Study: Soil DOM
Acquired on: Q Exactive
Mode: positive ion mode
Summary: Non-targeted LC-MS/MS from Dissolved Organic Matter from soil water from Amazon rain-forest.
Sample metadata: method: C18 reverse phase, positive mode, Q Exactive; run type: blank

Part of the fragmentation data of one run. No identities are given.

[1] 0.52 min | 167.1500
84.9594 100
102.9698 26
120.9803 15
125.9858 3
143.9961 7
167.1536 36

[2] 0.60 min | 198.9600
90.9763 100
97.0072 8
100.0753 13
106.9915 20
116.9615 33
125.0020 50
134.9718 51
158.0017 28
175.9298 4
176.0130 13

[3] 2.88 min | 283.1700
89.0594 100
133.0854 48
177.1117 8

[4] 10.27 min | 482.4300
223.0634 29
225.0421 65
227.0210 18
299.0602 100
355.0698 29
359.0276 13
384.3245 15
385.3083 30
402.3372 27
437.3729 35

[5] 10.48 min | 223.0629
96.9715 18
112.9663 72
117.9449 12
130.9774 25
140.9606 82
149.0233 13
158.9713 94
181.9888 14
221.2402 13
223.0627 100

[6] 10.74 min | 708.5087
327.0749 11
383.1395 35
439.2019 40
495.2637 100
551.3251 49
607.3897 47
663.4520 32

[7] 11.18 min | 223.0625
90.9471 11
112.9662 81
140.9613 61
156.9692 17
158.9717 100
223.0630 29

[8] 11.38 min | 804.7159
210.1845 100
227.2109 27
467.3823 10
530.4902 4
547.5183 11

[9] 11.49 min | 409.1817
116.0524 71
172.1149 100
204.0868 22

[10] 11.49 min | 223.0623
96.9721 4
112.9662 33
126.8463 5
140.9614 11
154.9995 5
156.9684 6
158.9717 21
223.0629 100

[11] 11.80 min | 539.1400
167.0550 17
223.0630 71
224.0632 49
225.0423 44
226.0423 33
282.2743 50
283.2806 75
284.2842 24
299.0602 78
300.0609 100

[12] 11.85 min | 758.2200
91.0569 33
149.0442 13
167.0547 36
225.0419 19
239.0941 25
299.0600 100
344.9755 15
355.0689 13
359.0265 39
415.0366 11

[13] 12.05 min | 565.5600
281.2939 28
282.2778 100
299.3040 19
309.3247 31
310.3089 95
327.3351 18
565.5631 10

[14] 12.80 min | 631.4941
306.1242 6
362.1861 21
418.2490 41
474.3113 100
530.3726 55
586.4355 55

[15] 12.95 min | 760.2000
91.0570 54
223.0627 51
225.0416 44
285.0084 65
299.0600 96
355.0685 100
359.0278 18
371.1003 25
373.0800 15
429.0866 24

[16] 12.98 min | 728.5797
283.1310 5
297.1820 5
313.1783 6
339.1942 14
385.1978 22
395.2543 11
411.2515 100
423.2509 10
441.2622 30
497.3239 29

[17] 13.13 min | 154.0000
89.0017 34
90.0004 55
98.0069 18
99.0056 30
101.0109 100
112.9661 23
113.0163 24
117.9594 18
119.9569 23
130.9880 17
